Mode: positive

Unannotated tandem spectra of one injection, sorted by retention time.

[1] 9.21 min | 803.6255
123.0488 <3.8>
201.1200 <3.7>
229.1481 <3.9>
245.2220 <3.8>
307.2613 <4.7>
309.2697 <5.6>
310.2817 <3.7>
311.2916 <5.5>
395.2149 <3.8>
399.3378 <3.8>
417.1774 <3.7>
449.0710 <3.7>
526.2975 <3.7>
619.3887 <4.3>
700.7949 <4.3>
716.5028 <4.0>
722.9717 <4.0>
724.9908 <4.4>
761.5042 <4.2>
769.7653 <4.9>
785.5074 <3.6>
799.5404 <6.9>
800.0364 <9.5>
800.5220 <5.1>
800.6028 <3.9>
801.5079 <4.7>
801.5937 <24.0>
803.6188 <100.0>

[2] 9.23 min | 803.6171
89.0634 <4.5>
133.0631 <4.6>
173.1213 <4.8>
190.9047 <5.2>
229.1364 <4.8>
247.2034 <5.5>
297.1204 <4.8>
297.1644 <4.6>
307.2578 <5.1>
309.2890 <7.2>
447.2737 <4.9>
507.2895 <4.8>
563.4171 <5.1>
619.9554 <6.2>
698.8375 <4.6>
716.0198 <4.8>
717.5036 <5.1>
724.4613 <9.1>
756.0139 <5.9>
768.5136 <5.1>
799.8459 <6.1>
799.9929 <5.8>
800.5756 <7.7>
801.0334 <7.9>
801.3785 <5.9>
801.5173 <8.5>
801.5955 <17.3>
803.6223 <100.0>

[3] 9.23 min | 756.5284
133.0981 <12.7>
148.1004 <10.4>
222.1032 <10.1>
223.1424 <10.4>
279.2585 <9.8>
285.9908 <9.8>
293.0623 <11.1>
307.2634 <12.7>
309.2776 <11.7>
323.3033 <7.5>
353.2592 <9.1>
378.9820 <8.1>
461.2898 <8.1>
503.3786 <9.1>
513.3901 <8.8>
568.3842 <13.4>
613.0564 <7.8>
614.3949 <10.1>
662.0223 <10.4>
698.4788 <7.5>
716.5288 <9.1>
752.8448 <8.5>
753.3550 <13.0>
753.5149 <22.8>
754.0347 <9.1>
754.4999 <23.1>
754.5338 <15.3>
756.5222 <100.0>

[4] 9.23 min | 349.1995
83.0224 <57.9>
123.1139 <49.1>
179.0137 <59.7>
266.1165 <28.1>
303.1903 <33.3>
320.2265 <31.6>
346.1502 <35.1>
347.1653 <100.0>

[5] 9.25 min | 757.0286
90.9832 <6.7>
115.0762 <7.8>
117.0910 <19.0>
149.1294 <7.3>
199.0017 <8.1>
211.1611 <7.8>
226.0507 <7.8>
285.2648 <9.2>
299.2617 <7.6>
330.2490 <7.3>
590.4246 <6.4>
618.9516 <9.2>
619.4207 <8.4>
646.3533 <10.6>
665.4350 <7.6>
673.4372 <6.4>
688.4195 <7.6>
702.4792 <6.7>
753.3936 <9.0>
753.5880 <11.5>
754.0072 <8.1>
754.4639 <17.4>
754.5546 <20.5>
754.9832 <7.6>
755.0325 <6.7>
755.3813 <13.7>
755.4766 <8.4>
757.0264 <100.0>

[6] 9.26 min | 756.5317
117.0875 <8.9>
133.0894 <5.6>
173.0858 <7.8>
173.1322 <5.2>
183.1405 <6.3>
186.1341 <10.8>
307.2627 <11.2>
309.2788 <9.9>
371.2360 <5.4>
411.3643 <5.4>
430.0756 <7.1>
431.2094 <7.3>
519.3269 <5.6>
554.9552 <5.4>
566.3829 <5.8>
675.3043 <7.3>
686.0797 <5.6>
715.3972 <5.6>
753.5289 <8.9>
753.6023 <6.5>
754.4592 <8.2>
755.0048 <5.2>
756.5237 <100.0>

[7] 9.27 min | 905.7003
82.0749 <30.7>
141.1255 <28.4>
173.0761 <34.1>
258.0957 <33.0>
309.3030 <39.8>
311.2977 <44.3>
353.9030 <28.4>
416.7836 <31.8>
504.8256 <28.4>
526.0637 <29.6>
595.4850 <27.3>
642.3767 <36.4>
759.9881 <29.6>
801.0785 <33.0>
818.6092 <28.4>
819.0333 <27.3>
820.4596 <29.6>
826.5516 <71.6>
868.8851 <34.1>
882.2371 <27.3>
901.5874 <29.6>
901.6733 <35.2>
902.5616 <28.4>
902.6513 <56.8>
903.2750 <35.2>
903.5709 <64.8>
903.6257 <77.3>
903.6797 <100.0>

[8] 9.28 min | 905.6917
87.0425 <6.5>
161.0846 <9.6>
175.1347 <6.3>
204.1639 <6.5>
237.0222 <10.5>
284.2653 <7.2>
307.2637 <8.9>
310.2655 <7.4>
329.1976 <6.8>
432.9949 <7.6>
455.8084 <6.3>
602.5034 <6.3>
664.5515 <7.8>
737.9879 <8.7>
751.8325 <6.8>
760.5145 <8.1>
772.9674 <6.5>
826.0522 <10.5>
826.5424 <7.8>
830.4771 <7.0>
852.5780 <7.8>
890.0720 <6.3>
902.1115 <9.1>
902.8617 <8.3>
903.5799 <9.1>
903.6716 <20.7>
904.1025 <7.8>
905.6849 <100.0>

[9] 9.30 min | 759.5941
244.1798 <4.1>
309.2876 <7.7>
309.3236 <4.5>
313.2262 <3.4>
321.1432 <4.9>
381.2130 <3.3>
382.2100 <3.4>
402.2702 <3.3>
411.3686 <3.4>
415.3212 <3.5>
513.3433 <3.3>
540.6203 <3.9>
677.2318 <3.7>
691.4390 <4.0>
702.8724 <3.9>
719.4584 <4.1>
754.8533 <3.9>
755.9877 <5.7>
756.0519 <6.6>
756.5337 <91.4>
756.8160 <5.4>
756.8925 <4.1>
757.0319 <100.0>
757.1761 <3.5>
757.4717 <10.7>
757.5299 <57.2>
758.0289 <22.5>
759.5945 <87.2>

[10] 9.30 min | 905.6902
133.0914 <5.3>
172.1063 <4.5>
177.1625 <5.2>
224.1723 <6.5>
339.1402 <4.5>
341.2661 <4.5>
536.9289 <4.8>
609.3824 <4.8>
613.9066 <8.2>
661.4370 <4.5>
664.9467 <5.7>
673.3653 <5.2>
705.6679 <4.5>
719.4828 <4.8>
730.8033 <4.6>
766.5005 <6.7>
823.5140 <6.0>
825.5649 <7.4>
827.0636 <6.7>
843.9868 <5.3>
846.2409 <4.5>
867.1270 <4.8>
902.0860 <5.8>
902.6047 <5.5>
903.5906 <7.2>
903.6779 <13.6>
903.9041 <5.0>
905.6929 <100.0>

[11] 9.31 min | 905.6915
190.8946 <4.5>
279.1399 <4.7>
307.2659 <5.5>
309.2722 <7.6>
331.2014 <4.2>
357.0536 <4.3>
365.1515 <4.3>
410.2717 <4.7>
441.3436 <5.8>
443.3297 <4.8>
678.9448 <6.0>
737.9975 <7.0>
780.9976 <4.3>
802.0536 <5.0>
818.0421 <5.0>
819.5497 <4.2>
823.8414 <5.5>
825.5573 <6.8>
828.0746 <4.3>
851.6188 <5.3>
873.5278 <6.3>
901.6719 <5.1>
902.5895 <12.1>
903.5648 <11.1>
903.6871 <10.3>
903.9974 <4.2>
904.0657 <5.5>
905.6922 <100.0>

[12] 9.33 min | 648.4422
99.0747 <6.0>
157.0233 <6.0>
175.1615 <5.6>
186.1204 <7.1>
190.0457 <6.9>
214.1314 <5.6>
227.1984 <5.2>
254.1757 <6.3>
291.2634 <7.3>
339.2483 <7.3>
339.3483 <6.3>
351.7441 <6.7>
356.2543 <8.6>
371.2740 <6.7>
445.3461 <7.1>
480.5547 <5.6>
583.0106 <6.5>
611.4052 <5.8>
620.1474 <6.7>
621.4239 <5.6>
634.5275 <6.3>
643.8394 <6.7>
644.9474 <5.6>
645.4771 <15.6>
645.6652 <6.9>
645.7305 <7.1>
646.4559 <11.0>
648.4467 <100.0>

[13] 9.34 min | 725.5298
108.0853 <7.6>
133.0826 <6.2>
151.1546 <7.4>
189.1647 <6.2>
201.1282 <11.6>
221.0785 <6.8>
222.0534 <5.9>
227.0211 <7.1>
241.1542 <6.2>
255.1201 <7.9>
309.2748 <9.9>
310.2819 <7.1>
415.2637 <7.6>
424.8121 <8.5>
426.0815 <9.1>
478.9786 <6.2>
557.2296 <6.5>
669.1077 <7.9>
685.4331 <6.5>
721.4984 <10.2>
721.8164 <6.5>
722.0154 <6.2>
722.4967 <7.1>
722.8184 <7.9>
723.4854 <21.5>
723.5614 <9.6>
723.9801 <11.0>
725.5240 <100.0>

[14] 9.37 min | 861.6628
148.0458 <6.3>
252.1880 <6.1>
273.0672 <6.5>
283.2561 <6.7>
337.1943 <7.8>
358.8140 <11.5>
559.0975 <8.4>
776.5194 <6.9>
782.0222 <9.7>
782.5161 <7.8>
785.5083 <6.1>
797.0011 <6.5>
803.2180 <11.7>
803.5684 <7.4>
803.8988 <7.4>
804.2369 <7.1>
817.4736 <7.1>
825.8194 <6.9>
839.9971 <7.8>
857.5419 <8.9>
857.9047 <7.4>
858.5371 <11.7>
859.4540 <6.9>
859.5805 <18.0>
859.6318 <9.5>
859.6701 <6.3>
860.0548 <8.9>
861.6666 <100.0>

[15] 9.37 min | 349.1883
81.0693 <6.2>
113.1324 <3.7>
151.0962 <3.7>
179.0649 <3.8>
206.0960 <5.2>
207.0180 <5.2>
255.1164 <3.3>
256.9001 <5.8>
291.1902 <3.5>
309.1146 <4.4>
315.1640 <3.7>
333.1691 <3.1>
347.1784 <6.9>
347.2226 <3.3>
347.2495 <3.5>
349.1840 <100.0>

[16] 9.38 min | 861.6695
267.2626 <4.4>
297.2251 <4.4>
303.0933 <4.7>
358.8085 <4.4>
441.1753 <4.5>
524.3743 <5.8>
534.4227 <5.0>
593.0156 <5.0>
632.3843 <4.4>
701.4769 <5.2>
778.5283 <5.8>
778.6082 <4.7>
801.1044 <4.9>
802.8939 <8.9>
803.5500 <8.5>
804.2164 <5.0>
831.6277 <5.0>
857.5663 <8.0>
858.0679 <11.6>
858.4641 <4.7>
858.5381 <4.5>
858.5899 <10.5>
858.7897 <5.8>
859.0768 <10.8>
859.5950 <7.2>
859.6605 <18.5>
860.0693 <8.3>
861.6624 <100.0>

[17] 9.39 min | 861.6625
85.1022 <4.7>
135.0734 <4.8>
175.1296 <7.3>
190.9005 <6.8>
199.1350 <5.9>
205.0472 <5.6>
235.1636 <4.8>
277.1344 <5.1>
292.9627 <4.7>
297.2440 <4.8>
309.2766 <7.9>
539.2794 <5.3>
599.8789 <5.0>
646.3796 <5.3>
803.2443 <5.1>
804.0237 <6.7>
809.5197 <5.6>
857.6064 <6.1>
857.6605 <5.4>
857.8170 <4.8>
858.4680 <6.2>
858.5789 <5.3>
858.6609 <5.0>
859.0452 <4.8>
859.5419 <5.6>
859.6545 <19.4>
860.0951 <8.4>
861.6616 <100.0>

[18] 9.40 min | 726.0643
91.0751 <31.2>
95.0875 <42.8>
101.0710 <32.5>
123.1202 <40.3>
133.0882 <42.8>
137.1306 <40.3>
197.1171 <32.5>
215.1646 <31.2>
228.8958 <46.8>
241.1421 <32.5>
242.2210 <42.8>
277.0387 <31.2>
294.1811 <31.2>
309.2784 <35.1>
318.1232 <35.1>
323.2533 <32.5>
341.1111 <53.2>
395.1674 <29.9>
411.3608 <36.4>
430.9900 <29.9>
466.3655 <29.9>
627.1932 <33.8>
671.8087 <35.1>
680.2744 <32.5>
685.4506 <54.6>
723.4437 <65.0>
723.4741 <80.5>
724.5026 <100.0>

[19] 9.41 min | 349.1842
113.0608 <4.1>
127.1080 <5.2>
191.8870 <3.1>
347.1694 <6.0>
349.1823 <100.0>

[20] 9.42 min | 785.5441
87.0803 <7.5>
101.1033 <7.2>
117.0948 <14.5>
175.1066 <8.9>
197.1303 <8.9>
234.8111 <7.8>
247.9386 <7.0>
255.1606 <7.5>
260.1269 <8.4>
264.1782 <8.6>
285.2830 <10.3>
309.2745 <10.3>
421.9283 <12.8>
583.3943 <9.2>
698.5065 <10.9>
712.4719 <7.5>
751.4745 <7.2>
781.4159 <9.5>
781.5111 <19.5>
781.6133 <9.7>
782.0203 <20.6>
782.1885 <7.5>
782.5175 <20.6>
783.0526 <11.4>
783.4941 <10.0>
783.5500 <20.6>
783.6285 <10.3>
785.5488 <100.0>

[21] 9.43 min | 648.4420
81.0331 <7.9>
101.0626 <6.2>
115.0753 <7.6>
137.1044 <7.1>
183.2205 <6.2>
193.1131 <8.1>
215.1665 <6.4>
234.0771 <5.7>
241.1104 <6.9>
251.0227 <6.7>
317.0009 <6.4>
330.3507 <7.4>
337.2553 <8.6>
342.7770 <6.2>
362.2336 <9.3>
396.7449 <6.4>
438.2872 <7.1>
445.8236 <6.0>
576.8773 <5.7>
607.9189 <7.6>
638.4196 <5.7>
644.5100 <6.4>
645.3617 <7.1>
645.4558 <10.2>
645.9737 <5.7>
646.4460 <6.4>
646.4974 <7.6>
648.4370 <100.0>

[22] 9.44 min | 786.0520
87.0437 <13.6>
97.0626 <11.5>
99.1175 <9.7>
147.1041 <9.7>
175.1335 <20.9>
186.0565 <9.1>
244.1608 <13.3>
270.2133 <9.1>
273.1915 <9.4>
297.0865 <10.3>
306.2067 <10.0>
309.2770 <14.5>
447.2943 <10.3>
511.3883 <10.3>
585.4601 <9.7>
649.5476 <10.3>
675.9808 <9.4>
703.5163 <9.7>
746.6781 <10.0>
778.2454 <10.6>
782.5224 <17.6>
783.0538 <24.5>
783.2782 <9.4>
783.5634 <34.5>
784.3566 <9.4>
784.3926 <12.4>
784.5482 <25.8>
786.0515 <100.0>

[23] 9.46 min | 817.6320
117.0903 <10.0>
147.1184 <7.8>
173.1187 <8.4>
183.0562 <7.8>
185.1136 <7.8>
248.1622 <10.0>
273.2029 <9.0>
287.2001 <7.8>
309.2777 <9.3>
357.3263 <9.7>
377.2502 <9.3>
425.9590 <8.1>
496.3263 <9.7>
505.3649 <8.1>
515.3483 <10.0>
551.7109 <8.4>
595.3218 <8.1>
612.9041 <8.1>
697.3923 <8.1>
717.0222 <11.5>
747.5437 <10.9>
750.5168 <8.4>
793.1168 <10.0>
815.0161 <13.1>
815.5596 <15.3>
815.8117 <8.4>
816.0562 <19.0>
817.6365 <100.0>

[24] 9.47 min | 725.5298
101.0988 <6.9>
203.0674 <5.6>
217.1033 <7.8>
251.1323 <5.6>
279.2516 <7.4>
291.1217 <8.3>
291.1543 <7.1>
313.3075 <8.3>
331.7251 <7.4>
357.7933 <7.1>
397.3495 <5.6>
407.2588 <6.1>
433.2943 <6.1>
476.3145 <8.1>
531.3922 <6.1>
585.2918 <6.1>
608.3382 <7.6>
667.4523 <9.1>
667.7812 <11.8>
685.4313 <6.6>
686.4515 <6.9>
687.1083 <7.6>
699.4590 <8.1>
722.1309 <8.3>
722.8077 <6.9>
723.4616 <26.5>
723.5483 <10.0>
725.5264 <100.0>

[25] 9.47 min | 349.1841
160.0731 <6.0>
160.9704 <4.8>
162.1288 <4.8>
231.0483 <3.8>
247.0284 <4.3>
279.1484 <4.1>
284.8886 <4.6>
291.1487 <4.3>
302.9519 <4.6>
332.3284 <4.1>
333.1636 <5.8>
347.1660 <5.3>
347.2549 <5.5>
347.3457 <5.0>
349.1892 <100.0>

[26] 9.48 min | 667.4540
80.9464 <7.8>
81.0321 <8.4>
95.0093 <8.6>
95.0461 <8.1>
146.9738 <7.8>
175.1317 <8.4>
185.1165 <12.4>
195.1551 <10.5>
203.0473 <7.8>
214.1386 <8.1>
247.8285 <15.9>
257.1328 <7.3>
267.1820 <7.8>
282.8180 <8.9>
286.8086 <10.3>
336.7042 <8.6>
411.3538 <8.6>
437.2793 <13.5>
440.1982 <8.6>
519.2971 <7.6>
586.2103 <7.8>
617.7596 <8.9>
620.3506 <9.2>
628.9695 <7.8>
664.9911 <11.6>
665.5060 <9.7>
665.9258 <14.3>
667.4552 <100.0>

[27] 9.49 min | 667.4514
107.0841 <8.5>
117.0924 <22.5>
179.0749 <8.5>
199.1026 <11.3>
206.1530 <10.9>
223.1308 <9.2>
228.8128 <8.8>
230.9495 <9.5>
252.2434 <8.8>
265.0376 <8.5>
290.1519 <8.8>
292.1963 <9.2>
295.1892 <8.5>
351.0400 <10.9>
373.3611 <11.3>
407.1447 <9.2>
429.0883 <9.9>
532.0347 <11.6>
549.4009 <11.6>
583.3937 <15.5>
608.7358 <14.8>
650.5234 <8.5>
663.4705 <12.7>
663.7750 <8.5>
664.4795 <25.0>
665.3452 <9.2>
665.4253 <16.5>
667.4550 <100.0>

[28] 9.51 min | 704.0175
101.0966 <5.2>
190.8942 <5.2>
217.1038 <6.1>
227.2285 <5.8>
261.1734 <5.2>
265.1469 <6.5>
307.0051 <6.7>
307.2678 <7.8>
327.1958 <5.4>
363.2202 <5.6>
405.9301 <7.2>
433.2518 <7.2>
438.7881 <5.2>
539.2079 <5.4>
616.9207 <5.2>
619.4115 <10.5>
668.1477 <5.8>
672.4446 <5.2>
685.7046 <5.4>
700.4671 <8.7>
700.8719 <5.8>
701.2630 <7.6>
701.3120 <6.1>
701.5518 <9.9>
701.9172 <5.8>
701.9690 <9.9>
702.4974 <26.7>
704.0203 <100.0>

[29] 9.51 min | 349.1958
191.0681 <58.8>
221.0770 <58.8>
233.1469 <58.8>
305.1425 <67.6>
330.9731 <58.8>
347.1679 <100.0>
347.2159 <50.0>
347.3076 <47.1>

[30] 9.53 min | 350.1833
105.0670 <10.6>
115.0622 <15.5>
145.0976 <13.7>
177.0523 <13.0>
190.9014 <21.1>
233.1196 <19.3>
245.0820 <12.4>
269.8595 <12.4>
292.1807 <13.0>
334.1183 <14.3>
350.1883 <100.0>

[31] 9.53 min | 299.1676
81.0715 <77.0>
130.0169 <53.9>
145.1010 <48.7>
151.1495 <100.0>
158.0435 <61.6>
191.1006 <59.0>
239.1527 <77.0>
241.1094 <59.0>
253.1773 <51.3>
271.0782 <53.9>
283.2338 <61.6>

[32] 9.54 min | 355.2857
121.0560 <8.3>
181.0906 <11.1>
192.1523 <7.1>
305.1816 <10.5>
313.1807 <6.8>
329.2129 <6.8>
353.1496 <11.7>
353.1886 <14.2>
353.2199 <5.9>
353.2676 <7.4>
353.3060 <7.7>
355.2806 <100.0>

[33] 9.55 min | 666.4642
110.0988 <27.5>
115.0846 <28.6>
137.1001 <39.6>
175.1380 <29.7>
227.0898 <30.8>
255.1672 <28.6>
271.8122 <25.3>
273.1886 <40.6>
278.1364 <35.2>
283.2746 <47.2>
311.1158 <28.6>
327.0859 <25.3>
343.1851 <25.3>
371.2243 <28.6>
372.2398 <29.7>
385.2239 <38.5>
411.3086 <27.5>
440.2057 <33.0>
486.9873 <26.4>
495.2559 <51.7>
504.7029 <31.9>
509.1671 <37.4>
600.2512 <29.7>
648.4887 <25.3>
663.1226 <28.6>
663.4603 <100.0>
664.9464 <37.4>

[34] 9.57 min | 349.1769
98.9835 <4.6>
133.9818 <3.9>
165.0525 <3.5>
252.1636 <3.5>
281.0987 <3.3>
316.2238 <3.0>
330.0302 <3.3>
336.0767 <5.5>
347.1451 <3.9>
347.2507 <3.1>
349.1802 <100.0>

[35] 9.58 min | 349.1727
131.0660 <26.8>
151.0973 <24.4>
183.0970 <24.4>
184.8766 <23.2>
211.8974 <20.7>
239.1586 <36.6>
249.1456 <23.2>
250.1035 <23.2>
305.1986 <28.1>
331.1993 <29.3>
347.0303 <29.3>
347.1835 <100.0>
347.2157 <25.6>

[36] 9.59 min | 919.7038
133.0885 <6.8>
162.9089 <8.3>
190.9026 <6.2>
206.1383 <6.5>
237.1328 <8.1>
244.1600 <6.8>
250.1521 <7.0>
305.1437 <10.2>
305.2418 <6.8>
327.0356 <8.6>
408.2958 <8.6>
495.2215 <6.2>
496.3567 <7.8>
519.2089 <7.8>
534.8015 <7.8>
701.4340 <7.3>
789.5017 <9.4>
800.5294 <7.0>
835.5553 <7.3>
837.5523 <8.6>
868.6039 <7.6>
885.5960 <7.8>
888.1875 <8.3>
899.9495 <7.3>
916.6137 <8.3>
916.6530 <9.4>
917.6938 <12.2>
919.7032 <100.0>

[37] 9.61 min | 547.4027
82.9464 <8.0>
113.1296 <18.7>
114.1343 <10.4>
165.0169 <18.7>
173.0791 <8.6>
193.0134 <56.1>
195.0212 <7.4>
237.1124 <13.6>
281.1384 <6.8>
297.1328 <9.2>
305.1401 <100.0>
306.1401 <44.5>
309.2925 <7.7>
320.9784 <8.0>
323.1459 <22.9>
328.2328 <7.7>
329.9961 <10.4>
378.0042 <9.2>
381.1866 <7.4>
394.2085 <8.9>
409.2356 <6.8>
532.9176 <11.0>
544.2878 <10.4>
544.3881 <31.8>
544.9020 <31.8>
545.2653 <7.1>
545.3613 <13.6>
545.4125 <11.9>

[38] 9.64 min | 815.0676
173.1424 <22.1>
175.1299 <20.6>
211.1457 <27.2>
225.0789 <19.1>
227.8084 <24.3>
244.2014 <29.4>
251.1335 <23.5>
264.1718 <22.1>
267.1615 <20.6>
273.2009 <19.9>
377.2639 <41.2>
399.3321 <19.1>
409.2734 <23.5>
438.2860 <36.8>
485.3385 <19.1>
555.8655 <19.1>
571.3775 <19.9>
717.5308 <25.7>
760.7728 <25.7>
772.5176 <25.7>
811.0732 <39.0>
811.5287 <58.8>
811.5833 <44.9>
812.5775 <23.5>
812.8098 <28.0>
813.3467 <19.9>
813.5405 <48.5>
815.0710 <100.0>

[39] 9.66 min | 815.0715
99.0828 <7.2>
108.0921 <5.4>
139.0611 <5.6>
271.0479 <5.2>
342.7971 <5.4>
383.2578 <5.8>
399.1936 <7.4>
409.7713 <5.8>
464.8760 <5.2>
465.3478 <6.2>
476.9981 <6.2>
553.9001 <6.0>
555.3665 <5.4>
583.8849 <5.6>
648.5063 <7.0>
700.9841 <7.2>
761.1663 <6.0>
781.5487 <5.6>
787.0268 <7.4>
810.5605 <7.8>
811.1827 <6.0>
811.5529 <8.2>
811.9244 <6.0>
812.5598 <7.0>
812.8414 <8.8>
813.0804 <7.8>
813.5339 <5.4>
815.0698 <100.0>

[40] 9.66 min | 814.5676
101.0975 <8.1>
186.1210 <9.2>
215.1530 <7.8>
239.0815 <9.2>
248.1502 <9.5>
302.2127 <8.1>
304.0305 <8.9>
325.2174 <11.7>
408.3916 <9.2>
453.2890 <9.5>
524.8557 <8.9>
526.3436 <10.3>
583.3812 <12.5>
629.3112 <8.4>
670.4725 <7.8>
731.0280 <8.6>
732.0079 <8.9>
732.5689 <7.8>
775.1868 <7.8>
806.9487 <9.2>
810.5568 <15.0>
811.0698 <9.7>
811.5197 <10.6>
811.5773 <8.6>
811.6272 <14.5>
812.5625 <19.8>
812.9048 <8.1>
814.5726 <100.0>

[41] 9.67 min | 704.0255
133.0859 <10.1>
188.8872 <10.1>
218.9642 <10.5>
229.2094 <10.5>
233.1385 <14.0>
249.1712 <14.9>
277.7300 <11.8>
301.2101 <14.0>
306.2495 <11.4>
313.1246 <11.4>
323.2993 <11.0>
365.0089 <11.8>
365.2123 <12.7>
438.2890 <22.8>
505.8976 <10.5>
606.7219 <10.5>
686.4717 <10.1>
700.4424 <11.0>
700.9877 <14.0>
701.1332 <14.5>
701.3738 <16.2>
701.4727 <34.2>
701.7928 <28.9>
701.9711 <11.0>
702.1279 <45.6>
702.4951 <28.9>
704.0159 <100.0>

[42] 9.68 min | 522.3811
137.0603 <7.3>
188.9071 <7.3>
190.8996 <11.2>
191.8979 <5.3>
215.0202 <8.9>
282.9749 <8.1>
331.8476 <5.0>
337.1596 <5.6>
340.9429 <5.6>
353.2632 <5.3>
354.0717 <9.2>
360.8193 <5.3>
365.3098 <6.1>
406.9743 <5.0>
413.1808 <4.5>
417.3460 <4.5>
455.3260 <8.7>
518.4020 <7.5>
519.2789 <10.9>
519.3370 <4.7>
519.4265 <5.3>
519.4828 <4.7>
519.8403 <5.3>
520.0066 <5.0>
520.2961 <4.5>
520.3594 <7.5>
520.5511 <5.6>
522.3768 <100.0>

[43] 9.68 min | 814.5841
117.0853 <40.0>
147.0538 <47.1>
200.1233 <45.7>
232.0278 <41.4>
233.1702 <58.6>
271.1628 <58.6>
283.1000 <40.0>
285.8518 <38.6>
286.1771 <45.7>
296.9926 <51.5>
439.2854 <41.4>
451.0207 <42.9>
525.8783 <45.7>
612.3929 <47.1>
632.4254 <52.9>
676.5005 <48.6>
685.2301 <42.9>
728.9940 <61.4>
750.5103 <48.6>
784.0840 <48.6>
795.5537 <40.0>
811.5663 <50.0>
811.6043 <60.0>
812.0931 <55.7>
812.3187 <45.7>
812.5174 <54.3>
812.6025 <100.0>
812.7826 <52.9>

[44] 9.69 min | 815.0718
157.1067 <17.6>
197.0799 <8.5>
198.0723 <9.4>
306.1956 <10.1>
322.2199 <10.4>
380.2482 <8.8>
445.2679 <8.5>
455.3005 <9.1>
553.8858 <8.8>
554.3806 <13.7>
670.4641 <9.1>
714.5588 <9.4>
728.4894 <14.0>
728.5513 <16.6>
729.0067 <14.7>
729.5012 <8.5>
738.5384 <10.4>
771.0294 <12.7>
794.0080 <9.4>
795.5285 <9.1>
811.5799 <14.0>
812.2343 <10.7>
812.5392 <18.2>
812.5947 <9.4>
812.6480 <10.1>
813.4505 <11.7>
813.5502 <24.4>
815.0700 <100.0>

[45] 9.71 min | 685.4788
85.0989 <16.0>
87.0431 <17.1>
131.0015 <16.6>
196.1072 <13.3>
201.0692 <24.9>
206.1511 <17.1>
209.0766 <14.4>
211.0946 <13.3>
286.8644 <24.9>
291.1677 <14.4>
308.2623 <13.3>
331.1886 <14.4>
335.1910 <23.2>
341.7288 <17.7>
350.1836 <14.9>
365.7433 <17.1>
375.2334 <17.1>
409.7667 <14.4>
464.7462 <14.9>
474.1401 <13.3>
580.9433 <17.7>
618.5129 <15.5>
640.4180 <14.4>
676.4144 <14.4>
682.4873 <19.3>
682.9686 <32.6>
683.3027 <17.7>
683.4805 <100.0>

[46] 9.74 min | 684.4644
81.0353 <64.0>
99.1184 <37.5>
237.2224 <45.3>
281.3318 <34.4>
298.1392 <51.6>
346.9783 <32.8>
379.0219 <34.4>
439.1481 <48.4>
459.2623 <36.0>
619.7487 <45.3>
671.2503 <50.0>
679.8239 <51.6>
681.4380 <100.0>
681.5248 <54.7>
681.9833 <67.2>
682.0814 <36.0>
682.4194 <42.2>
682.4734 <71.9>
682.5211 <50.0>

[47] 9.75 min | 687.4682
117.0911 <6.2>
157.1045 <5.7>
179.1210 <6.6>
190.8989 <7.0>
213.1039 <6.0>
265.1833 <5.7>
306.2172 <6.6>
360.2650 <8.2>
370.2433 <7.8>
409.2602 <6.0>
447.3014 <7.4>
519.3204 <6.8>
525.3568 <6.0>
525.8571 <6.8>
527.3557 <6.0>
595.3718 <6.6>
611.4062 <8.0>
668.1279 <7.8>
680.9582 <6.2>
683.6852 <7.6>
683.9899 <10.1>
684.4566 <18.5>
684.8052 <5.7>
684.9698 <14.2>
685.4342 <24.4>
685.4564 <22.0>
685.7915 <6.0>
687.4741 <100.0>

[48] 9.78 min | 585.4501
82.9454 <2.7>
99.0444 <2.7>
173.0761 <2.1>
175.0719 <4.4>
191.9028 <2.1>
197.0770 <2.9>
208.9175 <2.3>
211.0926 <2.4>
245.9287 <2.7>
250.8529 <2.8>
282.2953 <2.0>
309.1238 <2.6>
319.1226 <2.2>
351.9718 <6.0>
371.2247 <2.1>
417.7710 <2.2>
418.1829 <3.6>
421.1835 <2.0>
422.1285 <2.6>
496.0144 <3.3>
511.1812 <3.5>
558.0148 <3.7>
559.3035 <2.1>
565.4974 <3.1>
582.0892 <2.6>
583.1312 <4.6>
583.4053 <8.5>
585.4476 <100.0>

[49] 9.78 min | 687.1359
87.0464 <3.3>
115.0723 <2.9>
170.9848 <3.2>
175.1414 <3.8>
185.1180 <3.1>
190.9043 <3.4>
243.1574 <3.1>
244.1590 <3.1>
255.2259 <3.7>
296.1317 <2.9>
330.2014 <3.1>
331.2130 <3.2>
411.3596 <3.2>
435.3122 <3.0>
559.2144 <3.8>
603.9050 <4.1>
636.6478 <3.0>
640.4943 <4.4>
668.0549 <3.6>
679.4773 <3.1>
683.4813 <8.9>
684.4586 <13.9>
684.9052 <5.6>
684.9583 <6.9>
685.4331 <6.9>
685.4776 <8.5>
685.5645 <4.1>
687.1360 <100.0>

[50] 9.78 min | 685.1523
81.0293 <100.0>
126.0553 <46.0>
193.7752 <62.0>
215.1402 <58.0>
251.1327 <70.0>
267.0812 <72.0>
272.1714 <64.0>
280.1743 <48.0>
281.1542 <78.0>
291.0966 <56.0>
311.1446 <48.0>
341.3605 <64.0>
364.9174 <50.0>
480.3278 <54.0>
513.3510 <58.0>
681.4658 <50.0>
681.5076 <82.0>
681.9602 <80.0>
682.1508 <50.0>
682.9822 <88.0>
683.5145 <92.0>
683.6229 <50.0>

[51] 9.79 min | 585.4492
80.9512 <2.4>
117.9662 <3.0>
158.9566 <2.8>
169.0834 <2.5>
175.1234 <3.0>
204.9697 <2.6>
223.0940 <2.2>
236.1032 <2.5>
251.0787 <2.8>
257.2387 <2.3>
282.1293 <2.2>
325.3130 <2.7>
336.1801 <2.4>
381.1842 <2.2>
391.2152 <2.3>
412.9296 <2.3>
414.8840 <3.0>
417.0356 <2.5>
456.9862 <2.9>
457.2140 <3.1>
529.3901 <5.7>
544.9932 <2.9>
560.0234 <2.3>
571.3528 <2.4>
582.3226 <2.4>
583.2979 <3.0>
583.4310 <2.7>
585.4482 <100.0>
